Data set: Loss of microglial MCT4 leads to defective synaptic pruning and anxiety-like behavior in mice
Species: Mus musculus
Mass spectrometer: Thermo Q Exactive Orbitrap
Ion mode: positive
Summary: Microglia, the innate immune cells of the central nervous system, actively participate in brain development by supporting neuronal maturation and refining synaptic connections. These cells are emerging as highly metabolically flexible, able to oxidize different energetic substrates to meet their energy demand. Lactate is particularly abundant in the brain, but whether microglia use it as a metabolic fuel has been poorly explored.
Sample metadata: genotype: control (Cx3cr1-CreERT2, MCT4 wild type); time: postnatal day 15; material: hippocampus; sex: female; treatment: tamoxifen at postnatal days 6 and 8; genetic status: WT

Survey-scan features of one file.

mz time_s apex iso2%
98.512 3 1.2e7 -
89.507 4 2.0e6 -
83.061 4 8.0e6 -
89.507 6 1.9e6 -
81.521 6 1.6e6 -
98.512 7 1.1e7 -
110.020 7 1.2e7 -
113.964 7 1.1e7 -
90.526 7 7.7e6 -
83.060 7 9.6e6 -
102.034 7 9.1e6 -
81.521 7 1.7e6 -
90.526 9 6.8e6 -
102.034 10 8.7e6 -
83.060 11 7.8e6 -
81.521 12 1.6e6 -
110.020 13 1.2e7 -
89.507 13 1.8e6 -
110.020 15 1.2e7 -
113.964 16 1.1e7 -
83.060 17 1.0e7 -
110.020 18 1.2e7 -
102.034 18 9.3e6 -
89.507 18 1.9e6 -
81.521 18 1.6e6 -
90.526 18 7.4e6 -
81.520 21 1.4e6 -
83.060 21 9.2e6 -
98.512 22 1.2e7 -
113.964 22 1.1e7 -
158.962 22 2.7e6 -
89.507 25 1.7e6 -
83.060 26 8.1e6 -
81.521 26 1.4e6 -
89.507 26 1.9e6 -
102.034 27 8.5e6 -
125.986 27 3.5e6 -
110.020 29 1.3e7 -
158.962 29 2.7e6 -
81.521 29 1.6e6 -
83.061 29 7.4e6 -
90.526 29 7.3e6 -
98.512 30 1.2e7 -
90.526 30 7.6e6 -
89.507 30 2.0e6 -
83.060 33 1.1e7 -
125.986 33 3.7e6 -
203.223 34 9.7e5 -
81.521 34 1.7e6 -
98.512 34 1.5e7 -
113.964 34 1.5e7 -
146.165 34 6.0e6 -
131.974 34 4.9e6 -
129.139 34 1.4e6 -
110.020 35 1.5e7 -
73.532 35 7.8e5 -
82.537 36 2.0e7 -
123.040 36 1.6e7 14
128.019 36 6.4e6 13
83.536 36 3.2e6 -
89.507 36 3.2e6 -
83.038 36 2.6e6 -
100.024 36 2.5e6 25
141.051 36 2.2e6 16
124.041 36 1.9e6 4
164.067 36 1.7e6 17
83.039 36 1.2e6 -
94.547 36 1.1e6 -
71.029 36 7.5e5 -
91.542 36 7.1e5 -
129.020 36 7.0e5 -
169.046 36 7.0e5 14
192.062 36 5.6e5 -
94.045 36 2.7e7 -
151.035 36 1.8e7 14
95.044 36 3.9e6 -
94.546 36 2.5e6 -
72.081 36 2.5e6 -
110.009 36 2.5e6 13
89.107 36 1.5e6 -
255.939 36 8.2e5 13
296.965 36 6.8e5 12
265.015 36 5.7e5 30
126.103 36 1.5e6 -
131.974 37 5.2e6 -
147.113 37 1.6e7 -
130.086 37 9.4e6 -
84.081 37 2.4e6 -
114.061 37 1.1e6 -
227.114 37 6.0e5 -
112.555 37 6.0e5 -
156.077 37 8.0e6 -
169.095 37 1.2e6 -
191.077 37 1.1e6 -
178.059 37 7.0e5 -
226.952 38 1.5e6 -
207.051 38 1.4e6 -
320.869 38 8.2e5 -
216.015 38 7.8e5 -
336.842 38 6.7e5 -
223.025 38 6.5e5 -
123.594 38 6.0e5 -
258.899 38 1.1e7 14
242.925 38 5.8e6 7
189.160 38 5.1e6 -
342.861 38 4.0e6 -
90.977 38 3.7e6 -
410.848 38 3.6e6 22
494.809 38 3.1e6 -
326.887 38 2.4e6 -
478.836 38 2.2e6 23
174.938 38 1.9e6 -
394.874 38 1.8e6 -
578.771 38 1.7e6 -
562.797 38 1.6e6 -
646.758 38 1.3e6 -
662.732 38 1.2e6 -
462.862 38 1.1e6 -
546.823 38 1.0e6 -
730.720 38 9.9e5 -
428.820 38 9.5e5 -
630.785 38 9.4e5 -
496.808 38 8.9e5 -
714.746 38 8.7e5 -
344.859 38 7.9e5 -
378.900 38 7.4e5 -
310.913 38 7.2e5 -
158.964 38 6.9e5 -
798.708 38 6.8e5 -
698.772 38 6.1e5 -
580.769 38 5.8e5 -
614.811 38 5.8e5 -
122.925 38 4.3e7 15
274.873 38 1.8e7 21
290.847 38 9.7e6 -
190.912 38 7.4e6 -
206.886 38 7.2e6 -
426.822 38 4.2e6 -
106.951 38 3.9e6 -
358.835 38 3.4e6 -
292.845 38 2.8e6 -
510.783 38 2.7e6 -
442.796 38 2.2e6 -
208.884 38 1.6e6 -
526.757 38 1.4e6 -
84.911 38 1.2e6 -
192.910 38 1.1e6 -
594.745 38 1.1e6 -
512.781 38 9.9e5 -
360.833 38 9.8e5 -
79.990 38 9.2e5 -
207.014 39 2.6e6 -
90.055 39 1.9e6 -
217.938 39 9.6e5 -
185.032 39 1.8e7 6
201.934 39 1.2e7 -
185.960 39 9.8e6 -
169.058 39 8.8e6 -
175.119 39 6.4e6 -
222.029 39 5.2e6 -
169.986 39 3.8e6 -
203.053 39 2.9e6 -
179.982 39 2.6e6 -
296.066 39 2.6e6 -
219.027 39 2.5e6 -
206.055 39 2.3e6 -
364.904 39 2.1e6 -
348.930 39 1.9e6 -
203.932 39 1.3e6 -
332.956 39 1.2e6 -
151.048 39 8.5e5 -
223.075 39 6.4e5 -
280.092 39 6.1e5 -
147.077 39 8.8e7 1
87.044 39 2.4e7 -
86.060 39 2.1e7 -
163.978 39 1.8e7 -
84.044 39 1.0e7 -
106.050 39 9.0e6 -
105.110 39 8.8e6 -
137.071 39 5.2e6 -
76.039 39 5.0e6 -
102.055 39 4.4e6 -
398.033 39 3.0e6 -
523.048 39 2.2e6 -
414.008 39 2.1e6 -
273.018 39 1.1e6 -
165.977 39 9.6e5 -
429.970 39 8.7e5 -
101.071 39 8.4e5 -
414.037 39 8.0e5 -
310.974 39 7.3e5 -
289.023 39 7.1e5 -
522.120 39 6.9e5 -
376.051 39 6.6e5 -
152.014 39 6.3e5 -
288.992 39 6.3e5 -
104.071 40 1.3e8 -
130.050 40 9.8e7 1
126.022 40 6.1e7 4
184.073 40 3.1e7 -
134.045 40 1.4e7 -
120.066 40 9.7e6 -
142.027 40 6.5e6 -
258.110 40 3.8e6 -
251.036 40 3.0e6 -
523.104 40 2.7e6 -
88.039 40 2.2e6 -
539.021 40 2.0e6 -
69.034 40 1.8e6 -
118.061 40 1.5e6 -
186.016 40 1.4e6 -
131.501 40 1.3e6 -
176.103 40 1.2e6 -
267.041 40 1.2e6 -
773.078 40 1.1e6 -
648.119 40 1.1e6 -
259.059 40 1.0e6 -
517.070 40 9.4e5 -
159.077 40 9.0e5 -
110.027 40 7.9e5 -
74.024 40 6.2e5 -
203.150 40 5.9e5 -
392.056 40 5.9e5 -
148.060 40 1.7e8 1
162.112 40 6.4e7 -
273.075 40 2.9e6 -
220.968 40 1.8e6 -
170.042 40 1.8e6 -
295.113 40 7.3e5 -
420.072 40 7.1e5 -
149.058 40 6.2e5 -
108.011 40 6.0e5 -
114.066 40 8.1e6 -
129.066 40 2.1e6 -
119.090 40 1.1e6 -
115.050 40 7.6e5 -
191.103 40 7.1e5 -
315.142 40 6.9e5 -
157.061 40 6.2e5 -
132.077 41 2.3e9 -
133.080 41 1.0e8 -
90.055 41 1.9e7 -
263.146 41 8.8e6 -
170.033 41 4.5e6 -
74.060 41 3.7e6 -
154.059 41 3.6e6 -
249.155 41 3.5e6 -
72.055 41 1.6e6 -
136.049 41 1.6e6 -
122.028 41 9.0e5 -
140.506 41 5.8e5 -
116.071 41 2.8e7 -
146.118 41 1.7e7 -
70.065 41 1.6e6 -
310.113 41 1.1e6 -
98.984 41 1.0e6 -
324.059 41 7.1e5 -
332.095 41 7.0e5 -
141.066 41 7.7e5 -
348.070 42 2.0e7 2
244.093 42 3.1e6 -
112.051 42 2.1e6 -
263.016 42 1.2e6 -
325.043 42 6.3e5 -
386.026 42 6.1e5 -
74.097 42 2.4e6 -
247.042 42 2.3e6 -
308.091 42 1.0e8 4
137.046 42 7.6e7 4
123.055 42 4.8e7 -
204.123 42 3.5e7 1
118.086 42 1.9e7 -
160.133 42 1.6e7 -
83.060 42 1.2e7 -
269.088 42 7.9e6 -
192.160 42 6.8e6 -
72.081 42 5.4e6 -
146.093 42 5.2e6 -
349.055 42 3.7e6 -
177.040 42 3.5e6 23
165.055 42 2.9e6 -
346.047 42 2.5e6 9
194.118 42 2.0e6 -
130.087 42 1.7e6 -
268.104 42 1.7e6 -
132.073 42 1.5e6 -
576.172 42 1.5e6 -
263.160 42 1.3e6 -
284.099 42 1.2e6 -
248.149 42 1.2e6 -
277.103 42 1.1e6 -
136.062 42 1.1e6 -
138.043 42 1.0e6 -
615.175 42 9.9e5 -
229.155 42 9.9e5 -
119.049 42 8.7e5 -
141.018 42 8.6e5 -
149.024 42 7.0e5 -
242.087 42 6.6e5 -
129.018 42 6.5e5 -
224.128 42 6.2e5 -
349.118 42 6.2e5 -
217.130 42 5.9e5 -
182.081 42 1.3e7 -
176.056 42 1.1e7 -
150.059 42 9.6e6 8
330.073 42 4.9e6 3
158.045 42 3.1e6 -
136.076 42 3.0e6 -
241.155 42 2.5e6 -
133.032 42 2.5e6 -
291.070 42 1.8e6 -
307.044 42 1.6e6 -
125.987 42 1.2e6 -
214.011 42 1.0e6 -
146.027 42 9.8e5 -
364.065 42 9.6e5 -
271.985 42 9.1e5 -
113.035 42 8.6e5 -
153.041 42 6.5e5 -
313.012 42 6.3e5 -
147.044 42 6.2e5 -
104.053 42 6.1e5 -
400.158 42 5.8e5 -
175.002 42 5.6e5 -
98.984 43 2.4e6 -
83.060 43 1.6e7 -
172.957 43 2.5e6 -
261.058 43 1.1e6 -
153.139 43 1.0e6 -
174.954 43 8.1e5 -
98.512 44 8.2e6 -
89.507 44 2.3e6 -
86.097 44 1.5e6 -
97.534 44 7.3e5 -
102.034 45 9.4e6 -
132.102 45 4.9e6 -
169.006 45 1.8e6 -
81.521 45 1.7e6 -
110.020 45 1.4e7 -
127.980 45 3.2e6 -
105.520 45 7.3e5 -
193.930 45 5.6e5 -
154.990 45 1.2e7 -
124.059 45 2.3e6 -
234.957 45 1.6e6 -
145.990 45 1.5e6 -
110.522 45 1.1e6 -
218.984 45 8.5e5 -
173.985 45 6.1e5 -
134.040 45 5.7e5 -
83.060 46 1.4e7 -
371.036 46 8.2e5 -
83.061 47 9.7e6 -
110.522 48 8.5e5 -
172.977 49 1.3e6 -
307.083 49 8.7e5 -
271.001 50 1.4e6 -
220.019 50 1.0e6 -
148.532 50 9.2e5 -
255.029 50 8.3e5 -
176.055 50 1.2e7 1
198.037 50 1.0e7 1
158.045 50 3.1e6 -
227.011 50 2.7e6 4
159.028 50 1.9e6 -
150.059 50 1.3e6 -
137.024 50 6.7e5 -
405.023 50 5.7e5 -
90.526 51 5.3e6 -
159.969 51 1.9e6 -
135.003 51 8.2e5 -
102.034 52 7.1e6 -
159.969 52 2.4e6 -
81.521 53 1.4e6 -
110.522 53 8.4e5 -
90.526 53 6.3e6 -
98.512 54 1.1e7 -
81.521 55 1.4e6 -
90.526 55 6.6e6 -
110.522 55 8.9e5 -
102.034 56 8.1e6 -
159.969 56 2.3e6 -
182.081 56 1.6e6 -
83.060 57 1.1e7 -
305.098 57 1.8e6 -
327.080 57 6.8e5 -
113.964 58 9.8e6 -
83.061 58 1.0e7 -
291.070 58 1.5e6 -
269.088 58 1.4e6 -
81.521 58 1.5e6 -
89.507 59 2.0e6 -
102.034 59 8.7e6 -
132.102 59 3.4e6 -
86.097 59 9.2e5 -
110.020 61 1.4e7 -
113.964 61 1.1e7 -
102.034 61 9.9e6 -
